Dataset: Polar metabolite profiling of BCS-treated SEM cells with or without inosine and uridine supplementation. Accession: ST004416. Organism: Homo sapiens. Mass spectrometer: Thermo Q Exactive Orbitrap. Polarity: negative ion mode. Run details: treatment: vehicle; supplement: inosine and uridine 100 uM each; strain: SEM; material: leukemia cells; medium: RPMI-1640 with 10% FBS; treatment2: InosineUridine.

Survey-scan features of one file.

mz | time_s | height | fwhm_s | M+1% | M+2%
407.083 | 480 | 1.8e5 | 15 | - | -
109.042 | 480 | 1.6e5 | 8 | - | -
429.048 | 482 | 1.4e6 | 9 | 17 | -
201.022 | 482 | 9.1e5 | 28 | - | -
421.062 | 482 | 8.5e5 | 11 | - | -
392.052 | 482 | 7.4e5 | 14 | - | -
165.021 | 482 | 4.9e5 | 8 | - | -
507.079 | 482 | 4.1e5 | 5 | - | -
523.074 | 482 | 4.0e5 | 6 | - | -
197.007 | 482 | 3.8e5 | 5 | - | -
361.022 | 482 | 3.0e5 | 6 | - | -
432.128 | 482 | 1.7e5 | 12 | - | -
449.074 | 483 | 8.9e5 | 18 | - | -
489.070 | 483 | 7.9e5 | 10 | - | -
76.970 | 483 | 4.3e5 | 13 | - | -
428.052 | 483 | 3.4e5 | 5 | - | -
607.938 | 485 | 1.2e6 | 14 | - | -
322.021 | 486 | 1.6e6 | 18 | - | -
363.057 | 486 | 1.4e6 | 11 | - | -
570.998 | 486 | 1.2e6 | 11 | - | -
189.005 | 486 | 1.1e6 | 13 | - | -
117.021 | 488 | 1.2e6 | 62 | - | -
271.004 | 488 | 1.1e6 | 11 | - | -
353.993 | 488 | 1.0e6 | 17 | - | -
437.020 | 490 | 1.2e6 | 10 | - | -
88.988 | 490 | 5.8e5 | 22 | - | -
501.216 | 491 | 1.5e6 | 22 | - | -
407.012 | 491 | 8.6e5 | 10 | - | -
175.272 | 492 | 1.5e6 | 32 | - | -
354.065 | 492 | 6.5e5 | 11 | - | -
390.036 | 493 | 1.3e6 | 14 | - | -
174.780 | 493 | 1.3e6 | 15 | - | -
84.992 | 494 | 7.0e5 | 22 | - | -
72.993 | 496 | 9.7e5 | 30 | - | -
393.013 | 498 | 1.5e6 | 17 | - | -
389.013 | 498 | 1.4e6 | 28 | - | -
73.029 | 498 | 9.5e5 | 24 | - | -
570.998 | 499 | 1.3e6 | 14 | - | -
175.316 | 503 | 1.4e6 | 23 | - | -
88.012 | 503 | 1.4e6 | 29 | - | -
174.734 | 503 | 9.0e5 | 9 | - | -
128.008 | 503 | 9.0e5 | 11 | - | -
115.001 | 503 | 8.1e5 | 11 | - | -
124.000 | 506 | 1.1e6 | 45 | - | -
174.781 | 507 | 1.4e6 | 10 | - | -
131.048 | 509 | 1.2e6 | 24 | - | -
717.192 | 509 | 1.1e6 | 9 | - | -
507.080 | 509 | 7.0e5 | 21 | - | -
102.056 | 511 | 1.1e6 | 13 | - | -
219.052 | 512 | 6.6e5 | 7 | - | -
392.064 | 512 | 6.4e5 | 13 | - | -
291.036 | 512 | 5.2e5 | 10 | - | -
114.029 | 512 | 4.6e5 | 8 | - | -
409.099 | 514 | 1.5e6 | 28 | - | -
390.081 | 514 | 1.4e6 | 10 | - | -
395.064 | 514 | 1.3e6 | 22 | - | -
168.044 | 514 | 9.6e5 | 21 | - | -
391.088 | 514 | 9.0e5 | 9 | - | -
185.987 | 515 | 8.7e5 | 16 | - | -
247.046 | 516 | 1.6e6 | 21 | - | -
573.031 | 516 | 1.1e6 | 14 | - | -
489.069 | 516 | 9.0e5 | 25 | - | -
407.063 | 516 | 8.4e5 | 14 | - | -
152.061 | 516 | 7.1e5 | 14 | - | -
293.051 | 516 | 5.9e5 | 13 | - | -
177.041 | 516 | 5.1e5 | 8 | - | -
122.987 | 516 | 4.0e5 | 13 | - | -
166.015 | 517 | 3.7e5 | 33 | - | -
407.012 | 518 | 1.1e6 | 10 | - | -
396.998 | 518 | 7.3e5 | 13 | - | -
334.076 | 518 | 6.2e5 | 13 | - | -
74.025 | 518 | 5.9e5 | 16 | - | -
451.089 | 518 | 5.2e5 | 10 | - | -
167.990 | 518 | 4.0e5 | 22 | - | -
426.937 | 518 | 4.0e5 | 13 | - | -
126.021 | 518 | 2.8e5 | 8 | - | -
104.036 | 519 | 9.7e5 | 11 | - | -
523.074 | 519 | 6.2e5 | 38 | - | -
551.069 | 519 | 4.8e5 | 10 | - | -
862.158 | 519 | 4.4e5 | 11 | - | -
259.984 | 519 | 3.6e5 | 40 | - | -
100.012 | 519 | 3.5e5 | 14 | - | -
102.020 | 519 | 3.2e5 | 20 | - | -
508.053 | 521 | 9.6e5 | 13 | - | -
287.041 | 521 | 6.3e5 | 13 | - | -
309.019 | 521 | 6.2e5 | 14 | - | -
130.052 | 521 | 5.5e5 | 11 | - | -
156.003 | 521 | 4.7e5 | 6 | - | -
244.059 | 522 | 1.6e6 | 25 | - | -
155.994 | 522 | 1.4e6 | 16 | - | -
88.988 | 522 | 6.9e5 | 52 | - | -
311.169 | 522 | 6.4e5 | 106 | - | -
525.036 | 522 | 5.9e5 | 15 | - | -
78.959 | 522 | 5.4e5 | 11 | - | -
407.083 | 522 | 3.7e5 | 17 | - | -
568.129 | 522 | 3.6e5 | 8 | - | -
488.073 | 522 | 3.0e5 | 13 | - | -
123.010 | 522 | 2.6e5 | 37 | - | -
272.089 | 522 | 2.2e5 | 8 | - | -
686.124 | 523 | 9.4e5 | 15 | - | -
134.049 | 523 | 3.2e5 | 13 | - | -
396.971 | 523 | 2.8e5 | 18 | - | -
431.077 | 523 | 2.1e5 | 23 | - | -
261.073 | 524 | 1.3e6 | 14 | - | -
251.024 | 524 | 8.7e5 | 16 | 31 | -
390.048 | 524 | 3.2e5 | 23 | - | -
319.048 | 524 | 2.9e5 | 20 | - | -
390.998 | 524 | 2.9e5 | 15 | - | -
108.005 | 524 | 2.1e5 | 33 | - | -
152.013 | 524 | 1.9e5 | 11 | - | -
261.061 | 525 | 8.3e5 | 31 | - | -
106.997 | 525 | 4.5e5 | 17 | - | -
175.004 | 525 | 3.4e5 | 18 | - | -
226.997 | 525 | 2.9e5 | 7 | - | -
197.058 | 525 | 1.7e5 | 10 | - | -
137.042 | 526 | 1.0e6 | 17 | - | -
189.005 | 526 | 3.9e5 | 16 | - | -
252.526 | 526 | 2.4e5 | 8 | - | -
86.025 | 526 | 1.9e5 | 20 | - | -
81.046 | 526 | 1.6e5 | 35 | - | -
335.062 | 527 | 6.9e5 | 16 | - | -
453.088 | 527 | 6.5e5 | 31 | - | -
460.078 | 527 | 5.3e5 | 25 | - | -
346.047 | 527 | 3.2e5 | 21 | - | -
307.989 | 527 | 3.1e5 | 35 | - | -
345.058 | 527 | 2.9e5 | 20 | - | -
297.883 | 527 | 2.8e5 | 26 | - | -
197.978 | 527 | 2.5e5 | 6 | - | -
379.088 | 527 | 2.1e5 | 8 | - | -
110.992 | 527 | 1.9e5 | 26 | - | -
96.977 | 527 | 1.7e5 | 12 | - | -
132.869 | 527 | 1.4e5 | 14 | - | -
214.986 | 529 | 5.4e5 | 46 | - | -
320.062 | 529 | 4.5e5 | 25 | - | -
279.072 | 529 | 3.3e5 | 16 | - | -
467.085 | 529 | 3.0e5 | 33 | - | -
218.031 | 529 | 2.7e5 | 40 | - | -
174.996 | 529 | 2.5e5 | 12 | - | -
475.067 | 529 | 2.1e5 | 14 | - | -
317.032 | 529 | 2.0e5 | 21 | - | -
137.037 | 529 | 1.1e5 | 8 | - | -
397.964 | 530 | 3.6e5 | 29 | - | -
524.078 | 530 | 2.4e5 | 8 | - | -
116.984 | 530 | 2.1e5 | 22 | - | -
263.041 | 530 | 1.9e5 | 20 | - | -
76.012 | 530 | 1.7e5 | 17 | - | -
155.037 | 530 | 1.5e5 | 10 | - | -
363.057 | 531 | 8.3e5 | 15 | - | -
487.200 | 531 | 3.6e5 | 20 | - | -
114.021 | 531 | 1.9e5 | 29 | - | -
374.086 | 531 | 1.9e5 | 6 | - | -
160.026 | 531 | 1.9e5 | 18 | - | -
405.067 | 531 | 1.8e5 | 17 | - | -
454.092 | 531 | 1.7e5 | 9 | - | -
143.109 | 531 | 1.5e5 | 43 | - | -
297.083 | 531 | 1.5e5 | 20 | - | -
205.036 | 532 | 4.6e5 | 16 | - | -
278.999 | 532 | 4.2e5 | 23 | - | -
350.975 | 532 | 1.7e5 | 50 | - | -
123.903 | 532 | 1.7e5 | 28 | - | -
154.982 | 532 | 1.4e5 | 20 | - | -
274.003 | 532 | 1.1e5 | 15 | - | -
291.083 | 533 | 4.5e5 | 16 | - | -
88.004 | 533 | 3.1e5 | 61 | - | -
329.052 | 533 | 2.0e5 | 20 | - | -
178.993 | 533 | 1.8e5 | 30 | - | -
265.020 | 533 | 1.6e5 | 15 | - | -
164.029 | 533 | 1.3e5 | 15 | - | -
114.057 | 533 | 1.3e5 | 9 | - | -
477.069 | 534 | 5.5e5 | 21 | - | -
389.034 | 534 | 4.0e5 | 25 | - | -
242.013 | 534 | 2.2e5 | 8 | - | -
493.064 | 534 | 2.1e5 | 26 | - | -
312.172 | 534 | 1.5e5 | 9 | - | -
229.036 | 535 | 2.3e5 | 16 | - | -
112.005 | 535 | 1.6e5 | 44 | - | -
203.021 | 535 | 1.6e5 | 18 | - | -
379.006 | 535 | 1.2e5 | 6 | - | -
407.043 | 535 | 1.1e5 | 15 | - | -
321.065 | 535 | 8.2e4 | 10 | - | -
423.078 | 537 | 3.9e5 | 20 | - | -
394.067 | 537 | 3.0e5 | 20 | - | -
152.036 | 537 | 2.6e5 | 53 | - | -
453.015 | 537 | 1.9e5 | 21 | - | -
149.047 | 537 | 1.6e5 | 15 | - | -
465.069 | 537 | 1.5e5 | 28 | - | -
291.036 | 537 | 1.4e5 | 14 | - | -
377.053 | 538 | 3.2e5 | 16 | - | -
159.031 | 538 | 2.6e5 | 30 | - | -
323.029 | 538 | 2.6e5 | 16 | - | -
405.048 | 538 | 2.2e5 | 14 | - | -
177.005 | 538 | 1.8e5 | 9 | - | -
345.045 | 538 | 1.7e5 | 14 | - | -
276.987 | 538 | 1.6e5 | 10 | - | -
205.161 | 538 | 1.6e5 | 20 | - | -
116.037 | 538 | 1.4e5 | 9 | - | -
183.031 | 538 | 1.4e5 | 10 | - | -
319.031 | 539 | 1.5e6 | 15 | 18 | -
495.080 | 539 | 1.1e6 | 16 | 20 | -
78.959 | 539 | 2.7e5 | 9 | - | -
487.095 | 539 | 1.5e5 | 21 | - | -
240.052 | 539 | 1.4e5 | 13 | - | -
162.021 | 539 | 1.3e5 | 12 | - | -
525.090 | 539 | 1.2e5 | 9 | - | -
226.997 | 539 | 1.2e5 | 15 | - | -
335.043 | 540 | 4.6e5 | 32 | - | -
331.048 | 540 | 4.0e5 | 25 | - | -
311.062 | 540 | 3.0e5 | 23 | - | -
409.008 | 540 | 2.6e5 | 37 | - | -
221.031 | 540 | 2.4e5 | 14 | - | -
229.987 | 540 | 1.8e5 | 47 | - | -
136.005 | 540 | 1.7e5 | 46 | - | -
189.053 | 540 | 1.5e5 | 17 | - | -
156.032 | 540 | 1.4e5 | 13 | - | -
260.992 | 540 | 1.3e5 | 32 | - | -
422.062 | 540 | 1.3e5 | 10 | - | -
267.072 | 541 | 1.2e6 | 16 | 10 | -
249.062 | 541 | 8.6e5 | 16 | - | -
171.031 | 541 | 2.5e5 | 20 | - | -
242.176 | 541 | 2.3e5 | 37 | - | -
428.027 | 541 | 1.4e5 | 9 | - | -
227.202 | 541 | 1.3e5 | 18 | - | -
295.885 | 542 | 3.4e5 | 26 | - | -
494.082 | 542 | 2.7e5 | 23 | - | -
470.029 | 542 | 9.0e4 | 8 | - | -
193.036 | 544 | 4.5e5 | 18 | - | -
106.997 | 544 | 4.2e5 | 5 | - | -
362.042 | 544 | 3.9e5 | 16 | - | -
189.041 | 544 | 3.8e5 | 17 | - | -
339.959 | 544 | 3.5e5 | 23 | - | -
346.056 | 544 | 2.5e5 | 20 | - | -
396.068 | 544 | 2.3e5 | 10 | - | -
359.062 | 544 | 1.9e5 | 25 | - | -
206.031 | 544 | 1.5e5 | 6 | - | -
139.024 | 544 | 1.5e5 | 13 | - | -
115.078 | 544 | 1.1e5 | 9 | - | -
521.059 | 544 | 1.1e5 | 13 | - | -
511.074 | 545 | 6.3e5 | 10 | - | -
529.085 | 545 | 4.7e5 | 14 | - | -
377.017 | 545 | 2.7e5 | 16 | - | -
471.025 | 545 | 2.5e5 | 29 | - | -
145.052 | 545 | 9.8e4 | 14 | - | -
269.030 | 545 | 8.3e4 | 9 | - | -
83.014 | 546 | 1.5e6 | 5 | - | -
447.991 | 546 | 1.8e5 | 9 | - | -
151.005 | 546 | 1.6e5 | 17 | - | -
528.088 | 546 | 1.3e5 | 8 | - | -
200.987 | 546 | 9.5e4 | 7 | - | -
71.014 | 547 | 1.3e6 | 12 | - | -
275.041 | 547 | 9.1e5 | 43 | - | -
147.025 | 547 | 3.0e5 | 7 | - | -
428.950 | 547 | 2.9e5 | 27 | - | -
191.057 | 547 | 1.9e5 | 14 | - | -
351.039 | 547 | 1.5e5 | 23 | - | -
789.144 | 547 | 1.2e5 | 9 | - | -
522.077 | 547 | 1.2e5 | 10 | - | -
336.328 | 547 | 1.1e5 | 13 | - | -
164.058 | 548 | 1.2e6 | 24 | 8 | -
191.010 | 548 | 6.6e5 | 21 | - | -
227.961 | 548 | 4.4e5 | 24 | - | -
628.058 | 548 | 3.0e5 | 13 | - | -
481.039 | 548 | 2.8e5 | 12 | - | -
364.057 | 548 | 2.6e5 | 23 | - | -
804.092 | 548 | 2.5e5 | 14 | - | -
256.236 | 548 | 2.4e5 | 36 | - | -
382.051 | 548 | 1.8e5 | 25 | - | -
289.020 | 548 | 1.6e5 | 12 | - | -
510.077 | 548 | 1.5e5 | 13 | - | -
513.091 | 548 | 1.4e5 | 20 | - | -
111.021 | 548 | 1.3e5 | 24 | - | -
130.089 | 548 | 1.2e5 | 25 | - | -
147.024 | 549 | 3.8e5 | 12 | - | -
820.087 | 549 | 2.5e5 | 12 | - | -
266.060 | 549 | 1.9e5 | 14 | - | -
353.053 | 550 | 2.8e5 | 21 | - | -
383.064 | 550 | 2.8e5 | 13 | - | -
381.048 | 552 | 1.5e6 | 22 | - | -
365.053 | 552 | 8.4e5 | 18 | - | -
613.143 | 552 | 7.2e5 | 8 | - | -
325.184 | 552 | 6.9e5 | 91 | - | -
380.052 | 552 | 4.1e5 | 49 | - | -
129.026 | 552 | 3.9e5 | 9 | - | -
374.086 | 552 | 3.2e5 | 14 | - | -
583.025 | 552 | 3.1e5 | 7 | - | -
567.066 | 552 | 3.0e5 | 22 | - | -
258.985 | 552 | 2.9e5 | 43 | - | -
557.081 | 552 | 2.7e5 | 14 | - | -
175.089 | 552 | 2.7e5 | 20 | - | -
601.035 | 552 | 2.6e5 | 22 | - | -
364.041 | 552 | 2.5e5 | 32 | - | -
294.993 | 552 | 2.5e5 | 22 | - | -
408.033 | 552 | 2.4e5 | 21 | - | -
168.992 | 552 | 2.1e5 | 14 | - | -
345.023 | 552 | 1.9e5 | 9 | - | -
284.268 | 552 | 1.8e5 | 12 | - | -
235.027 | 552 | 1.7e5 | 24 | - | -
198.005 | 552 | 1.7e5 | 9 | - | -
258.038 | 552 | 1.7e5 | 13 | - | -
104.036 | 552 | 1.6e5 | 15 | - | -
149.038 | 552 | 1.4e5 | 24 | - | -
75.009 | 553 | 1.5e6 | 5 | - | -
147.025 | 553 | 7.7e5 | 12 | - | -
112.013 | 553 | 7.2e5 | 12 | - | -
147.078 | 553 | 2.6e5 | 22 | - | -
251.041 | 553 | 1.4e5 | 10 | - | -
191.013 | 554 | 6.5e5 | 16 | - | -
87.006 | 554 | 6.1e5 | 8 | - | -
361.018 | 554 | 5.2e5 | 13 | - | -
559.097 | 554 | 4.4e5 | 17 | - | -
231.051 | 554 | 4.3e5 | 14 | - | -
202.073 | 554 | 2.6e5 | 23 | - | -
426.007 | 554 | 2.4e5 | 18 | - | -
382.965 | 554 | 2.2e5 | 30 | - | -
100.987 | 554 | 1.4e5 | 24 | - | -
427.958 | 555 | 6.8e5 | 24 | - | -
541.085 | 555 | 3.6e5 | 25 | - | -
253.050 | 555 | 2.4e5 | 12 | - | -
129.031 | 555 | 2.0e5 | 9 | - | -
84.017 | 555 | 1.8e5 | 17 | - | -
131.025 | 556 | 7.4e5 | 23 | - | -
183.972 | 556 | 5.2e5 | 22 | - | -
339.200 | 556 | 3.9e5 | 79 | - | -
216.020 | 556 | 2.4e5 | 27 | - | -
535.222 | 556 | 1.5e5 | 9 | - | -
425.003 | 557 | 1.6e6 | 21 | - | -
617.032 | 557 | 7.9e5 | 15 | - | -
147.037 | 557 | 7.5e5 | 23 | - | -
291.083 | 557 | 6.1e5 | 17 | - | -
520.990 | 557 | 5.7e5 | 18 | 29 | -
129.016 | 557 | 5.6e5 | 14 | - | -
502.980 | 557 | 4.9e5 | 16 | - | -
586.993 | 557 | 3.1e5 | 22 | - | -
566.114 | 557 | 2.6e5 | 20 | - | -
129.059 | 557 | 2.3e5 | 20 | - | -
605.003 | 557 | 2.0e5 | 9 | - | -
96.009 | 557 | 1.2e5 | 49 | - | -
131.000 | 559 | 1.3e6 | 20 | - | -
423.039 | 559 | 1.2e6 | 18 | - | -
599.020 | 559 | 6.3e5 | 17 | - | -
635.042 | 559 | 4.3e5 | 18 | - | -
208.047 | 559 | 3.9e5 | 21 | - | -
755.080 | 559 | 3.4e5 | 13 | - | -
461.024 | 559 | 3.2e5 | 17 | - | -
207.052 | 559 | 3.1e5 | 44 | - | -
422.075 | 559 | 2.9e5 | 20 | - | -
249.025 | 559 | 2.7e5 | 14 | - | -
539.000 | 559 | 2.2e5 | 13 | - | -
128.000 | 559 | 1.9e5 | 35 | - | -
395.083 | 559 | 1.8e5 | 8 | - | -
137.026 | 559 | 1.7e5 | 9 | - | -
343.017 | 559 | 1.1e5 | 9 | - | -
168.956 | 559 | 1.1e5 | 21 | - | -
152.982 | 560 | 1.1e6 | 35 | - | -
88.012 | 560 | 1.1e6 | 12 | - | -
441.050 | 560 | 1.0e6 | 17 | 19 | -
405.029 | 560 | 5.2e5 | 21 | - | -
584.124 | 560 | 3.0e5 | 20 | - | -
153.032 | 560 | 2.4e5 | 8 | - | -
299.038 | 560 | 2.2e5 | 18 | - | -
619.083 | 560 | 2.1e5 | 13 | - | -
487.021 | 560 | 1.9e5 | 28 | - | -
522.092 | 560 | 1.7e5 | 8 | - | -
653.053 | 560 | 1.6e5 | 12 | - | -
86.987 | 560 | 1.4e5 | 22 | - | -
191.028 | 561 | 6.8e5 | 24 | - | -
361.039 | 561 | 4.1e5 | 21 | - | -
191.092 | 561 | 3.5e5 | 16 | - | -
190.951 | 561 | 3.4e5 | 14 | - | -
308.981 | 561 | 2.7e5 | 12 | - | -
114.021 | 561 | 1.4e5 | 86 | - | -
390.047 | 561 | 9.4e4 | 12 | - | -
201.041 | 561 | 8.6e4 | 14 | - | -
129.026 | 562 | 4.9e5 | 13 | - | -
191.032 | 562 | 4.0e5 | 20 | - | -
281.028 | 562 | 3.5e5 | 18 | - | -
119.000 | 562 | 3.2e5 | 18 | - | -
191.003 | 562 | 2.3e5 | 22 | - | -
279.947 | 562 | 2.3e5 | 13 | - | -
397.043 | 562 | 2.2e5 | 24 | - | -
505.031 | 562 | 2.0e5 | 27 | - | -
147.042 | 562 | 1.9e5 | 24 | - | -
263.041 | 562 | 1.8e5 | 23 | - | -
251.018 | 562 | 1.7e5 | 31 | - | -
173.027 | 562 | 1.5e5 | 24 | - | -
191.049 | 562 | 1.5e5 | 12 | - | -
129.011 | 562 | 1.5e5 | 23 | - | -
116.008 | 562 | 1.4e5 | 20 | - | -
263.017 | 562 | 1.3e5 | 7 | - | -
278.947 | 563 | 8.5e5 | 17 | - | -
73.029 | 563 | 7.6e5 | 28 | - | -
213.002 | 563 | 2.4e5 | 32 | - | -
430.062 | 563 | 2.3e5 | 20 | - | -
208.987 | 563 | 1.9e5 | 26 | - | -
129.032 | 563 | 1.7e5 | 14 | - | -
199.171 | 563 | 1.6e5 | 35 | - | -
208.951 | 563 | 1.2e5 | 14 | - | -
110.026 | 564 | 8.6e5 | 92 | - | -
174.014 | 564 | 2.9e5 | 24 | - | -
146.983 | 564 | 2.8e5 | 18 | - | -
190.950 | 564 | 2.7e5 | 18 | - | -
